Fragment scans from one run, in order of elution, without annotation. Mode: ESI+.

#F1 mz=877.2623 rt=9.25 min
<peaks>
99.110	25
147.098	45
147.111	41
158.943	26
200.967	30
202.078	8
487.019	34
764.013	38
778.536	100
779.542	77
</peaks>

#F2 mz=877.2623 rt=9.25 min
<peaks>
103.944	33
140.960	42
147.099	62
147.111	74
154.923	41
174.168	47
202.078	19
242.727	50
310.335	64
583.211	62
601.520	58
778.535	100
</peaks>

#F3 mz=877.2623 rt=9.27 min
<peaks>
102.945	34
102.969	35
110.003	38
113.146	38
127.033	38
147.092	71
147.105	100
147.118	62
159.988	61
165.150	58
202.078	17
370.387	77
421.120	62
556.481	60
</peaks>

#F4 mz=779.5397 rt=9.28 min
<peaks>
86.096	8
107.993	4
146.982	91
184.073	54
573.486	8
574.494	29
595.470	28
596.474	100
720.463	14
779.549	9
</peaks>

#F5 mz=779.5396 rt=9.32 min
<peaks>
86.096	8
105.857	4
112.140	4
116.920	5
123.969	5
146.981	64
147.094	7
147.106	12
184.073	59
192.941	6
227.247	6
573.491	9
574.494	20
595.469	20
596.474	100
720.471	14
</peaks>

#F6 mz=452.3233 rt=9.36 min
<peaks>
145.122	30
147.099	18
147.111	17
163.133	19
168.213	13
202.078	4
217.107	24
239.150	24
255.160	15
273.171	43
317.196	100
435.298	71
435.363	15
452.325	37
</peaks>

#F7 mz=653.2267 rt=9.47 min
<peaks>
137.108	50
147.103	100
202.078	19
220.967	56
256.270	52
377.667	53
631.281	62
</peaks>

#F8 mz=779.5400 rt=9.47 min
<peaks>
86.096	10
146.981	82
147.097	21
147.109	22
184.073	100
202.078	5
247.303	15
360.871	14
574.491	29
595.470	20
596.474	91
617.643	16
</peaks>

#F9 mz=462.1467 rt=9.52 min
<peaks>
147.103	13
359.029	15
395.080	7
429.089	59
445.121	100
</peaks>

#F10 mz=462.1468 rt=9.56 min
<peaks>
81.075	9
147.095	16
147.108	15
202.078	4
359.029	12
429.091	63
445.121	100
</peaks>

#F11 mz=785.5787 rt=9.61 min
<peaks>
184.073	100
185.076	35
186.078	21
</peaks>

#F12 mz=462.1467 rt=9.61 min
<peaks>
147.088	22
147.101	45
147.114	25
159.882	21
162.814	21
202.078	8
429.091	62
433.313	22
445.122	100
</peaks>

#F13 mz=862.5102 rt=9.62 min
<peaks>
146.982	43
147.114	5
204.254	3
238.136	3
373.681	3
465.235	4
599.504	15
621.487	100
658.170	3
739.429	15
745.480	40
804.552	24
826.458	6
</peaks>

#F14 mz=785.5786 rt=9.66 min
<peaks>
184.073	100
185.077	33
186.078	20
</peaks>

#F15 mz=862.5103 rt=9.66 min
<peaks>
146.981	37
599.506	18
621.487	100
622.490	4
739.428	12
745.481	42
804.554	23
810.704	3
826.461	9
</peaks>

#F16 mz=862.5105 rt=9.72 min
<peaks>
146.982	35
147.108	5
203.848	3
204.772	3
260.282	3
491.493	4
599.505	18
621.487	100
739.427	13
745.478	39
804.555	25
826.457	7
</peaks>

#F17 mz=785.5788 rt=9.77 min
<peaks>
184.073	100
185.076	32
186.077	21
</peaks>

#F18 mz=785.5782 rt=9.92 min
<peaks>
184.073	100
185.076	30
186.078	18
</peaks>

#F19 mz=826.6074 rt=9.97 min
<peaks>
147.107	4
184.073	100
335.202	3
566.549	5
739.430	20
</peaks>

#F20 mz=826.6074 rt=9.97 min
<peaks>
97.983	6
120.898	6
143.011	7
147.102	9
184.073	100
185.077	8
286.269	8
509.378	10
533.851	10
740.434	24
</peaks>

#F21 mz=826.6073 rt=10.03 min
<peaks>
105.955	4
117.028	4
133.120	5
147.104	9
147.116	7
184.073	100
213.265	6
437.204	12
455.335	7
739.426	43
</peaks>

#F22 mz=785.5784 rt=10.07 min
<peaks>
105.893	3
147.101	7
147.113	5
184.073	100
185.076	30
186.078	19
229.766	4
256.718	4
464.974	4
482.141	5
</peaks>

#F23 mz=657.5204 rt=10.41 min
<peaks>
147.091	68
147.104	100
168.901	64
193.037	60
202.078	23
295.019	73
310.780	76
</peaks>

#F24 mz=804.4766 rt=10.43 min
<peaks>
146.981	11
437.207	7
461.206	13
481.414	4
599.504	7
621.487	18
717.446	100
</peaks>

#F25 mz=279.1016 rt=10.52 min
<peaks>
78.935	17
80.947	100
105.963	18
147.099	31
147.111	28
167.085	93
179.086	21
195.081	98
202.078	7
223.076	97
</peaks>

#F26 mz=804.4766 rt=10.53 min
<peaks>
146.979	11
147.103	4
200.163	3
461.198	12
541.109	3
621.479	15
717.434	100
</peaks>

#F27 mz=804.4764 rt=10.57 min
<peaks>
146.982	12
147.096	5
147.109	5
360.114	4
461.204	14
502.884	4
573.991	4
605.541	4
621.487	18
717.446	100
</peaks>

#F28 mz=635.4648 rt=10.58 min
<peaks>
135.824	54
147.105	100
202.078	23
289.360	50
492.199	57
628.371	64
635.468	89
</peaks>

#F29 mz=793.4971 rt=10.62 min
<peaks>
92.984	4
198.974	70
202.078	3
290.037	7
341.216	9
548.331	10
793.499	100
</peaks>

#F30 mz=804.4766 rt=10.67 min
<peaks>
146.982	10
147.105	8
147.118	4
157.110	3
295.019	4
437.199	5
461.205	13
495.337	5
600.037	4
621.488	15
704.702	4
717.445	100
</peaks>

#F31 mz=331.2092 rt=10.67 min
<peaks>
63.945	11
80.947	33
100.862	12
147.102	16
202.078	4
221.107	11
282.096	10
331.210	100
</peaks>

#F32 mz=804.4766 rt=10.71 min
<peaks>
109.101	3
146.982	9
147.096	6
147.109	5
163.099	4
437.209	6
461.206	15
621.490	14
717.446	100
</peaks>

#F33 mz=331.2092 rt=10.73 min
<peaks>
59.929	8
80.948	41
164.101	11
202.078	3
207.754	10
325.038	10
331.210	100
</peaks>

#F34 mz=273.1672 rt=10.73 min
<peaks>
63.003	24
73.049	23
90.976	44
202.078	9
273.168	100
</peaks>

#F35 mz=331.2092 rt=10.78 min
<peaks>
80.947	30
82.945	14
153.044	12
202.078	4
331.210	100
</peaks>

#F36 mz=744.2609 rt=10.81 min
<peaks>
88.096	4
88.934	5
91.057	8
119.019	6
121.083	6
142.967	8
184.074	32
227.929	10
244.804	10
276.269	16
285.010	35
299.063	30
306.059	10
348.914	9
355.071	97
359.030	100
373.096	9
373.152	9
429.091	25
575.509	17
</peaks>

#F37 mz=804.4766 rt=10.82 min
<peaks>
121.896	3
133.086	5
146.982	11
147.093	5
147.106	6
163.834	4
197.797	4
329.732	5
461.207	13
621.496	7
717.446	100
</peaks>

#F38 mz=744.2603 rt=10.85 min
<peaks>
90.075	5
147.104	10
147.116	11
158.815	8
170.057	15
202.078	3
204.008	8
296.795	10
355.070	31
371.102	49
429.090	100
445.118	24
575.504	50
603.519	13
725.584	13
</peaks>

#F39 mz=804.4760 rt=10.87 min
<peaks>
124.997	3
147.100	5
147.113	7
149.133	4
228.756	4
461.204	12
717.446	100
795.436	5
</peaks>

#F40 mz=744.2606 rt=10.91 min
<peaks>
147.101	23
147.114	17
170.058	25
183.973	12
184.073	31
185.061	12
202.078	4
359.030	14
427.103	16
575.504	100
583.027	13
</peaks>

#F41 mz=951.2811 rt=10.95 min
<peaks>
202.078	5
361.151	16
445.660	17
736.831	18
951.282	100
</peaks>

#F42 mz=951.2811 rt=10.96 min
<peaks>
108.031	42
147.098	100
147.110	93
202.078	26
257.784	77
</peaks>

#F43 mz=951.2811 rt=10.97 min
<peaks>
202.078	28
314.368	78
540.794	87
830.470	100
</peaks>

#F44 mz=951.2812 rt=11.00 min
<peaks>
99.063	40
131.981	54
147.096	73
147.109	100
202.078	24
224.833	79
292.018	74
366.954	77
658.292	91
</peaks>

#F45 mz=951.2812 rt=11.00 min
<peaks>
97.883	35
147.094	59
147.106	100
147.119	45
153.105	51
202.078	22
278.701	80
377.015	65
409.148	79
458.497	70
624.147	73
</peaks>

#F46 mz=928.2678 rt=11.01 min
<peaks>
147.103	10
187.017	7
223.064	10
299.056	8
301.060	13
355.070	24
356.071	28
357.069	37
358.071	15
359.070	11
371.102	57
372.103	62
373.100	100
374.101	40
375.098	24
429.090	24
430.090	25
431.088	53
432.090	25
433.087	22
445.121	23
446.123	31
447.120	55
448.119	26
449.119	25
507.106	10
893.227	16
928.277	11
</peaks>

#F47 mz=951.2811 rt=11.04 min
<peaks>
103.889	26
128.901	32
146.911	32
147.097	53
147.109	56
202.078	14
462.027	42
482.246	51
488.784	50
532.922	46
555.336	41
951.275	100
</peaks>

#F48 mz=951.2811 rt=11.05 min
<peaks>
96.067	31
103.980	37
105.915	32
147.091	68
147.104	100
147.116	85
181.929	47
202.078	19
218.882	52
611.085	60
883.504	64
</peaks>

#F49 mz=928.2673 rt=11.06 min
<peaks>
103.864	10
103.980	12
115.847	15
147.103	34
147.116	18
188.839	17
195.860	15
202.078	6
204.018	16
243.088	18
355.070	31
356.073	24
357.070	62
371.102	70
372.103	78
373.100	100
374.100	30
429.092	35
430.088	19
431.087	65
432.087	41
445.119	36
446.125	36
447.118	74
449.120	22
505.105	22
521.135	23
899.184	19
</peaks>

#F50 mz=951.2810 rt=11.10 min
<peaks>
111.021	45
147.094	96
147.106	100
157.194	53
197.892	60
202.078	19
246.828	69
283.856	69
298.086	63
299.258	61
308.237	60
311.913	56
935.452	74
</peaks>

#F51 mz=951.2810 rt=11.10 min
<peaks>
147.099	77
147.111	85
202.078	24
236.280	94
300.283	96
542.399	89
561.985	77
574.947	100
</peaks>

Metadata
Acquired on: Orbitrap ID-X
Study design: Lipidomics of the yeast Komagataella phaffii by reverse-phase LC-MS/MS and MSn on an Orbitrap ID-X. The data set serves lipid annotation using MS3 fragmentation; no experimental groups are compared.
Sample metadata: method: reverse phase, positive mode, MS/MS without DDA, Orbitrap ID-X; run type: pooled QC
Dataset: Komagataella phaffii lipids RP IDX
Tags: yeast, RP, lipids
